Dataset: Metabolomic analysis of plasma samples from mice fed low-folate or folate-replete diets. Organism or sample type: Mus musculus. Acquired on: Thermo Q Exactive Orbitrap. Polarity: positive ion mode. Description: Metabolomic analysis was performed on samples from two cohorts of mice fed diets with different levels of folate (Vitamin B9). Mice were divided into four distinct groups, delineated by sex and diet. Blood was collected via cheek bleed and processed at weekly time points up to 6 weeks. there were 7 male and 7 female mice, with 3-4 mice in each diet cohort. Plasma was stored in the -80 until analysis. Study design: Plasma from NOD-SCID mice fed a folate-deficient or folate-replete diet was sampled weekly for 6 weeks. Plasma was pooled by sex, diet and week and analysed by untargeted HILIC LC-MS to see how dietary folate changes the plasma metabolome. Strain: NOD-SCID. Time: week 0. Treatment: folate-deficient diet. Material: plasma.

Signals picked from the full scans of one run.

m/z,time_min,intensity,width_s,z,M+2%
212.127,0.24,1.8e5,6,-,-
212.179,0.26,9.3e4,13,-,-
137.082,0.40,1.6e5,5,-,-
212.081,0.46,1.2e5,46,-,-
85.076,0.48,9.2e5,5,-,-
117.091,0.48,7.0e5,18,-,-
111.092,0.48,1.4e5,9,-,-
112.087,0.66,8.6e5,11,-,-
103.087,0.66,3.8e5,5,-,-
151.097,0.66,1.8e5,9,-,-
111.092,0.66,1.5e5,9,-,-
238.199,0.71,1.1e5,66,-,-
118.086,0.73,6.1e5,15,-,-
117.091,0.85,7.3e5,12,-,-
237.196,0.87,7.1e5,78,-,-
117.091,1.03,6.5e5,16,-,-
103.087,1.03,3.4e5,5,-,-
212.081,1.07,1.1e5,23,-,-
237.911,1.19,1.1e5,68,-,-
233.915,1.35,5.4e5,93,-,-
103.087,1.37,3.7e5,4,-,-
112.087,1.43,1.1e6,47,-,-
235.913,1.43,5.1e5,81,-,-
151.098,1.43,2.7e5,9,-,-
153.113,1.43,2.4e5,6,-,-
111.092,1.43,2.0e5,8,-,-
122.071,1.43,1.9e5,17,-,-
90.065,1.49,1.7e5,4,-,-
212.015,1.49,1.4e5,6,-,-
599.503,1.51,1.2e6,9,1,-
887.562,1.51,1.2e6,8,1,31
603.534,1.51,4.3e5,9,-,-
859.531,1.51,4.3e5,8,1,-
625.517,1.51,4.0e5,12,-,-
103.955,1.51,3.4e5,91,-,-
836.545,1.51,2.8e5,7,-,-
876.557,1.53,7.9e5,7,1,-
878.570,1.53,5.3e5,12,-,-
575.503,1.53,5.1e5,14,-,-
601.519,1.53,4.1e5,9,-,-
100.265,1.53,2.8e5,7,-,-
100.377,1.53,1.8e5,5,-,-
881.589,1.53,1.5e5,5,-,-
674.285,1.55,1.0e6,9,1,-
682.538,1.55,7.5e5,12,-,-
637.304,1.55,5.0e5,6,-,-
98.373,1.55,3.2e5,7,-,-
691.312,1.55,2.7e5,6,-,-
89.842,1.57,9.6e5,6,-,-
767.575,1.57,8.0e5,24,-,-
90.177,1.57,6.1e5,5,-,-
654.331,1.57,5.7e5,13,-,-
879.571,1.57,5.4e5,7,-,-
656.524,1.57,5.1e5,15,1,-
790.536,1.57,5.0e5,13,-,-
894.598,1.57,4.2e5,10,-,-
852.554,1.57,3.5e5,9,-,-
90.289,1.57,3.0e5,5,-,-
907.604,1.57,2.6e5,8,-,-
928.588,1.57,2.3e5,8,-,-
92.284,1.57,2.2e5,9,-,-
89.728,1.59,1.0e6,17,-,-
856.579,1.59,7.6e5,15,1,-
758.475,1.59,7.1e5,5,-,-
858.592,1.59,5.9e5,17,-,-
818.566,1.59,5.5e5,14,-,-
658.291,1.59,5.4e5,15,-,-
371.101,1.59,5.1e5,9,-,-
85.076,1.59,4.8e5,13,-,-
646.254,1.59,4.7e5,6,-,-
882.583,1.59,3.8e5,10,-,-
433.284,1.59,3.5e5,5,-,-
676.301,1.59,3.4e5,6,-,-
429.372,1.59,3.3e5,13,-,-
201.641,1.59,3.0e5,15,-,-
760.125,1.59,2.7e5,7,-,-
89.394,1.59,2.5e5,10,-,-
766.534,1.61,7.5e5,20,1,-
89.953,1.61,6.1e5,8,-,-
740.522,1.61,5.8e5,10,1,-
430.379,1.61,5.7e5,14,-,-
854.623,1.61,5.6e5,14,-,-
422.806,1.61,4.7e5,13,-,-
742.537,1.61,4.1e5,20,-,-
724.526,1.61,2.8e5,10,-,-
89.842,1.63,1.1e6,6,-,-
90.177,1.63,1.0e6,6,-,-
86.727,1.63,9.6e5,15,-,-
337.273,1.63,7.7e5,28,-,-
92.508,1.63,7.0e5,16,-,-
678.468,1.63,6.8e5,15,-,-
778.535,1.63,6.7e5,15,-,-
84.060,1.63,6.1e5,16,-,-
748.525,1.63,5.7e5,16,-,-
759.113,1.63,5.2e5,13,-,-
90.289,1.63,5.0e5,6,-,-
226.180,1.63,4.3e5,14,-,-
778.571,1.63,3.7e5,14,-,-
244.190,1.63,3.6e5,16,-,-
781.591,1.63,3.6e5,8,-,-
776.556,1.63,3.0e5,10,-,-
818.603,1.65,1.1e6,15,1,-
92.844,1.65,1.0e6,15,-,-
828.550,1.65,1.0e6,13,1,-
730.537,1.65,9.8e5,17,-,-
771.570,1.65,9.3e5,16,-,-
84.620,1.65,8.6e5,9,-,-
820.618,1.65,6.4e5,28,1,-
824.612,1.65,6.4e5,26,-,-
189.641,1.65,6.3e5,20,-,-
859.598,1.65,5.7e5,14,-,-
826.593,1.65,5.4e5,7,-,-
823.600,1.65,5.4e5,15,-,-
87.622,1.65,5.2e5,30,-,-
716.520,1.65,5.1e5,10,-,-
683.541,1.65,4.4e5,10,-,-
84.618,1.65,3.9e5,10,-,-
92.620,1.65,3.7e5,14,-,-
84.059,1.65,3.6e5,15,-,-
92.507,1.65,3.4e5,16,-,-
85.842,1.65,3.3e5,17,-,-
195.641,1.65,2.3e5,10,-,-
860.609,1.67,7.4e5,28,1,-
828.609,1.67,7.0e5,9,-,-
754.536,1.67,6.6e5,15,-,-
862.628,1.67,5.5e5,24,1,-
399.250,1.67,5.4e5,15,-,-
632.525,1.67,5.3e5,6,-,-
849.616,1.67,5.0e5,9,-,-
752.556,1.67,4.5e5,10,-,-
750.540,1.67,4.1e5,13,-,-
610.538,1.67,4.1e5,14,-,-
635.543,1.67,3.9e5,16,-,-
797.620,1.67,3.6e5,7,-,-
351.289,1.67,3.1e5,8,-,-
140.011,1.67,3.1e5,7,-,-
312.326,1.69,9.9e5,16,-,-
848.612,1.69,5.6e5,31,-,-
758.025,1.69,4.9e5,16,-,-
284.294,1.69,4.9e5,11,-,-
782.472,1.69,4.7e5,11,-,-
84.172,1.69,2.6e5,14,-,-
196.648,1.69,2.5e5,8,-,-
822.596,1.71,1.0e6,18,-,-
277.216,1.71,9.5e5,13,-,-
742.573,1.71,9.5e5,22,-,-
770.601,1.71,8.3e5,14,-,-
184.070,1.71,7.8e5,14,-,-
580.432,1.71,5.9e5,32,-,-
287.236,1.71,5.9e5,21,-,-
299.257,1.71,5.7e5,10,-,-
527.661,1.71,5.2e5,10,-,-
731.539,1.71,5.1e5,14,-,-
759.125,1.71,4.8e5,7,-,-
92.731,1.71,4.7e5,36,-,-
223.064,1.71,3.8e5,20,-,-
90.401,1.71,3.5e5,15,-,-
198.185,1.71,3.0e5,15,-,-
838.625,1.73,1.1e6,16,1,-
254.248,1.73,1.1e6,11,-,-
303.231,1.73,9.1e5,14,-,-
561.535,1.73,9.0e5,13,-,-
84.620,1.73,8.1e5,13,-,-
421.317,1.73,7.1e5,10,-,-
634.539,1.73,6.8e5,21,-,-
392.254,1.73,6.5e5,17,-,-
311.313,1.73,6.3e5,17,-,-
305.247,1.73,5.7e5,15,-,-
299.139,1.73,5.6e5,13,-,-
331.190,1.73,5.1e5,9,-,-
795.570,1.73,4.6e5,15,-,-
207.174,1.73,3.1e5,7,-,-
329.005,1.74,1.1e6,9,-,-
650.437,1.74,8.2e5,17,-,-
745.591,1.74,6.6e5,22,-,-
387.192,1.74,6.5e5,8,-,-
746.602,1.74,6.0e5,23,-,-
466.175,1.74,5.3e5,8,-,-
247.242,1.74,5.2e5,10,-,-
796.616,1.74,5.0e5,36,-,-
297.242,1.74,4.5e5,15,-,-
594.376,1.74,4.5e5,11,-,-
327.231,1.74,4.5e5,11,-,-
277.200,1.74,3.0e5,11,-,-
118.065,1.74,2.6e5,7,-,-
171.138,1.76,1.1e6,8,-,-
284.285,1.76,9.2e5,17,-,-
87.509,1.76,8.3e5,31,-,-
296.258,1.76,5.8e5,13,-,-
98.984,1.76,5.5e5,21,-,-
317.211,1.76,5.1e5,13,-,-
236.222,1.76,4.8e5,11,-,-
298.273,1.76,4.3e5,10,-,-
590.381,1.78,1.1e6,18,1,-
453.368,1.78,9.7e5,15,-,-
245.226,1.78,9.2e5,22,-,-
786.673,1.78,8.8e5,8,-,-
716.433,1.78,8.7e5,7,-,-
278.247,1.78,7.7e5,16,-,-
694.420,1.78,6.0e5,14,-,-
